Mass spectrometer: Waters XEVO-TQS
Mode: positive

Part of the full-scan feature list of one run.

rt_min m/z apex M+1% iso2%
8.38 657.106 7.4e7 - -
8.38 657.170 7.2e7 - -
8.38 657.298 6.8e7 - -
8.38 657.234 6.6e7 - -
8.38 657.362 5.8e7 - -
8.38 499.230 4.7e7 - -
8.38 543.853 4.1e7 - -
8.41 655.954 6.5e7 - -
8.41 617.414 4.3e7 - -
8.41 760.817 4.0e7 - -
8.45 543.149 4.4e7 - -
8.48 521.189 5.2e7 - -
8.51 543.597 5.5e7 - -
8.51 521.702 5.2e7 - -
8.51 521.766 5.1e7 - -
8.51 279.105 4.5e7 - -
8.51 542.957 4.3e7 - -
8.51 820.162 4.2e7 - -
8.51 849.226 4.2e7 - -
8.51 716.772 4.0e7 - -
8.55 499.614 4.7e7 - -
8.55 628.041 4.6e7 - -
8.55 804.798 4.2e7 - -
8.58 521.638 5.3e7 - -
8.58 543.725 4.8e7 - -
8.58 732.201 4.7e7 - -
8.58 759.921 4.5e7 - -
8.58 587.388 4.1e7 - -
8.58 761.265 4.0e7 - -
8.62 710.819 6.8e7 - -
8.62 710.883 5.4e7 - -
8.62 99.868 4.6e7 - -
8.62 760.753 4.3e7 - -
8.62 805.438 4.2e7 - -
8.62 805.310 4.2e7 - -
8.62 849.098 3.9e7 - -
8.62 99.804 3.9e7 - -
8.65 521.125 5.7e7 - -
8.65 543.213 5.0e7 - -
8.65 710.947 5.0e7 - -
8.65 805.182 4.4e7 - -
8.68 709.026 7.3e7 - -
8.68 710.755 7.1e7 - -
8.68 144.376 7.0e7 - -
8.85 566.005 5.9e7 - -
8.85 499.358 5.7e7 - -
8.89 788.345 5.6e7 - -
8.89 795.643 4.7e7 - -
8.89 795.579 4.6e7 - -
8.92 804.670 5.9e7 - -
8.92 788.409 5.7e7 - -
8.92 100.124 5.7e7 - -
8.92 100.060 5.6e7 - -
8.92 788.281 5.3e7 - -
8.92 788.217 5.2e7 - -
8.92 521.061 5.2e7 - -
8.92 595.519 5.1e7 - -
8.92 99.804 4.9e7 - -
8.92 832.454 4.9e7 - -
8.92 795.707 4.7e7 - -
8.92 805.374 4.5e7 - -
8.92 804.990 4.3e7 - -
8.96 672.023 5.6e7 - -
8.96 744.172 5.2e7 - -
8.96 513.571 4.9e7 - -
8.96 820.290 4.9e7 - -
8.96 760.753 4.9e7 - -
8.96 805.246 4.8e7 - -
8.96 520.933 4.7e7 - -
8.96 849.290 4.6e7 - -
8.96 804.798 4.6e7 - -
8.96 521.894 4.5e7 - -
8.96 595.583 4.5e7 - -
8.96 849.034 4.2e7 - -
8.96 760.945 4.2e7 - -
8.96 584.379 4.1e7 - -
8.96 499.678 4.1e7 - -
8.96 776.118 3.9e7 - -
8.99 628.425 6.0e7 - -
8.99 543.597 5.9e7 - -
8.99 803.966 5.3e7 - -
8.99 573.303 5.2e7 - -
8.99 655.954 4.9e7 - -
8.99 761.137 4.8e7 - -
8.99 595.455 4.8e7 - -
8.99 761.393 4.7e7 - -
8.99 761.265 4.6e7 - -
8.99 543.789 4.5e7 - -
8.99 805.182 4.4e7 - -
8.99 543.021 4.3e7 - -
8.99 760.817 4.2e7 - -
8.99 805.502 4.1e7 - -
8.99 671.895 4.1e7 - -
8.99 584.251 3.9e7 - -
9.02 628.489 5.9e7 - -
9.02 251.507 5.8e7 - -
9.02 628.553 5.7e7 - -
9.02 716.644 5.6e7 - -
9.02 628.105 5.3e7 - -
9.02 700.448 5.3e7 - -
9.02 715.940 5.2e7 - -
9.02 654.738 5.0e7 - -
9.02 820.546 5.0e7 - -
9.02 627.977 4.9e7 - -
9.02 521.830 4.8e7 - -
9.02 795.835 4.8e7 - -
9.02 776.182 4.4e7 - -
9.02 595.263 4.4e7 - -
9.02 832.582 4.2e7 - -
9.02 849.098 4.2e7 - -
9.02 804.862 3.9e7 - -
9.06 521.253 6.7e7 - -
9.06 848.714 5.6e7 - -
9.06 848.010 5.5e7 - -
9.06 521.189 5.5e7 - -
9.06 628.041 5.5e7 - -
9.06 252.276 5.5e7 - -
9.06 788.473 5.4e7 - -
9.06 543.725 5.4e7 - -
9.06 788.537 5.3e7 - -
9.06 521.638 5.2e7 - -
9.06 788.153 5.1e7 - -
9.06 116.006 5.1e7 - -
9.06 521.125 5.0e7 - -
9.06 744.429 4.8e7 - -
9.06 849.418 4.8e7 - -
9.06 848.778 4.7e7 - -
9.06 776.310 4.7e7 - -
9.06 520.997 4.7e7 - -
9.06 849.354 4.6e7 - -
9.06 776.246 4.6e7 - -
9.06 699.999 4.5e7 - -
9.06 744.108 4.4e7 - -
9.06 849.482 4.3e7 - -
9.06 776.438 4.2e7 - -
9.06 848.842 4.2e7 - -
9.06 717.220 4.0e7 - -
9.09 543.277 5.8e7 - -
9.09 116.199 5.8e7 - -
9.09 656.018 5.6e7 - -
9.09 116.263 5.4e7 - -
9.09 628.617 5.3e7 - -
9.09 99.868 5.3e7 - -
9.09 99.996 5.3e7 - -
9.09 654.994 5.1e7 - -
9.09 716.708 5.1e7 - -
9.09 732.393 5.0e7 - -
9.09 820.482 5.0e7 - -
9.09 744.236 5.0e7 - -
9.09 744.493 4.8e7 - -
9.09 116.070 4.8e7 - -
9.09 820.226 4.8e7 - -
9.09 732.137 4.6e7 - -
9.09 657.298 4.6e7 - -
9.09 820.162 4.5e7 - -
9.09 732.201 4.4e7 - -
9.09 848.970 4.3e7 - -
9.09 584.315 4.3e7 - -
9.09 573.815 4.2e7 - -
9.09 849.546 4.2e7 - -
9.09 761.522 4.1e7 - -
9.09 761.457 4.0e7 - -
9.09 513.635 4.0e7 - -
9.13 628.169 5.9e7 - -
9.13 99.932 5.7e7 - -
9.13 656.082 5.6e7 - -
9.13 543.213 5.3e7 - -
9.13 116.135 5.1e7 - -
9.13 672.599 5.1e7 - -
9.13 657.234 5.0e7 - -
9.13 744.364 5.0e7 - -
9.13 99.740 4.9e7 - -
9.13 820.354 4.8e7 - -
9.13 760.881 4.8e7 - -
9.13 700.063 4.8e7 - -
9.13 759.921 4.7e7 - -
9.13 499.230 4.7e7 - -
9.13 761.201 4.7e7 - -
9.13 805.118 4.6e7 - -
9.13 521.766 4.6e7 - -
9.13 761.329 4.5e7 - -
9.13 499.614 4.5e7 - -
9.13 744.557 4.5e7 - -
9.13 543.981 4.4e7 - -
9.13 657.362 4.3e7 - -
9.13 761.009 4.3e7 - -
9.13 573.175 4.3e7 - -
9.13 804.926 4.1e7 - -
9.13 776.374 4.1e7 - -
9.13 717.028 3.8e7 - -
9.16 543.661 5.5e7 - -
9.16 700.255 5.5e7 - -
9.16 700.576 5.1e7 - -
9.16 700.127 5.1e7 - -
9.16 820.418 5.0e7 - -
9.16 595.647 5.0e7 - -
9.16 543.917 4.9e7 - -
9.16 573.752 4.9e7 - -
9.16 761.073 4.8e7 - -
9.16 849.226 4.6e7 - -
9.16 573.688 4.6e7 - -
9.16 832.262 4.5e7 - -
9.16 595.327 4.5e7 - -
9.16 542.957 4.4e7 - -
9.16 805.438 4.4e7 - -
9.16 832.198 4.3e7 - -
9.16 521.958 4.2e7 - -
9.16 573.111 4.2e7 - -
9.16 788.665 4.2e7 - -
9.16 617.478 4.0e7 - -
9.16 573.880 3.9e7 - -
9.16 849.610 3.6e7 - -
9.19 363.368 5.7e7 - -
9.19 499.550 5.1e7 - -
9.19 543.085 4.5e7 - -
9.23 279.169 4.7e7 - -
9.26 278.913 5.0e7 - -
9.26 278.977 4.8e7 - -
9.26 424.001 3.9e7 - -
9.26 421.888 3.7e7 - -
9.26 421.824 3.4e7 - -
9.30 421.952 3.7e7 - -
9.30 421.632 3.6e7 - -
9.33 166.917 7.6e7 - -
9.33 166.725 7.6e7 - -
9.33 166.661 7.5e7 - -
9.33 167.237 7.3e7 - -
9.33 166.597 7.2e7 - -
9.36 126.317 7.5e7 - -
9.36 98.011 5.6e7 - -
9.36 473.236 4.9e7 - -
9.36 473.300 4.8e7 - -
9.36 272.190 4.8e7 - -
9.36 473.428 4.8e7 - -
9.36 473.364 4.6e7 - -
9.36 473.108 4.6e7 - -
9.36 473.172 4.5e7 - -
9.36 473.044 4.2e7 - -
9.36 472.980 4.1e7 - -
9.36 473.492 3.9e7 - -
9.36 182.542 3.7e7 - -
9.36 473.556 3.7e7 - -
9.36 472.852 3.5e7 - -
9.36 472.916 3.4e7 - -
9.36 473.620 2.7e7 - -
9.36 472.788 2.7e7 - -
9.36 475.157 2.7e7 - -
9.36 475.285 2.6e7 - -
9.36 475.093 2.5e7 - -
9.36 475.221 2.5e7 - -
9.36 474.965 2.4e7 - -
9.36 475.477 2.3e7 - -
9.36 475.349 2.3e7 - -
9.36 475.413 2.1e7 - -
9.36 474.901 2.1e7 - -
9.36 474.837 2.0e7 - -
9.36 474.772 1.9e7 - -
9.36 475.541 1.8e7 - -
9.36 473.748 1.8e7 - -
9.36 474.196 1.6e7 - -
9.36 475.605 1.5e7 - -
9.36 474.260 1.5e7 - -
9.36 474.580 1.4e7 - -
9.40 114.021 3.3e7 - -
9.40 113.957 3.0e7 - -
9.40 114.085 2.9e7 - -
9.40 113.765 2.9e7 - -
9.40 113.893 2.9e7 - -
9.40 113.829 2.9e7 - -
9.40 113.701 2.7e7 - -
9.40 114.149 2.6e7 - -
9.40 473.684 2.4e7 - -
9.40 473.940 1.6e7 - -
9.40 473.876 1.5e7 - -
9.40 474.132 1.5e7 - -
9.47 100.380 6.4e6 - -
9.50 338.269 5.6e6 - -
9.50 221.924 4.8e6 - -
9.50 55.743 3.9e6 - -
9.50 182.030 3.2e6 - -
9.50 55.871 3.0e6 - -
9.57 150.331 2.9e6 - -
9.60 663.636 2.6e6 - -
9.67 112.868 5.3e6 - -
9.67 113.317 5.0e6 - -
9.67 113.253 4.8e6 - -
9.67 112.740 3.8e6 - -
9.67 84.562 3.5e6 - -
9.70 122.154 3.2e6 - -
9.70 113.381 3.1e6 - -
9.70 122.026 2.7e6 - -
9.70 123.947 1.7e6 - -
9.74 130.608 1.8e7 - -
9.74 130.543 9.5e6 - -
9.74 87.188 7.5e6 - -
9.74 110.691 5.2e6 - -
9.74 127.662 4.1e6 - -
9.74 69.832 3.0e6 - -
9.77 130.864 2.9e7 - -
9.77 130.928 2.4e7 - -
9.77 130.800 2.1e7 - -
9.77 130.992 1.9e7 - -
9.77 130.736 1.8e7 - -
9.77 130.672 1.7e7 - -
9.77 126.253 2.7e6 - -
9.81 128.110 9.4e6 - -
9.81 127.982 8.0e6 - -
9.81 126.189 3.1e6 - -
9.81 194.837 2.5e6 - -
9.81 129.775 2.2e6 - -
9.81 126.829 1.7e6 - -
9.84 131.312 1.6e7 - -
9.84 139.125 1.7e6 - -
9.91 221.860 4.3e6 - -
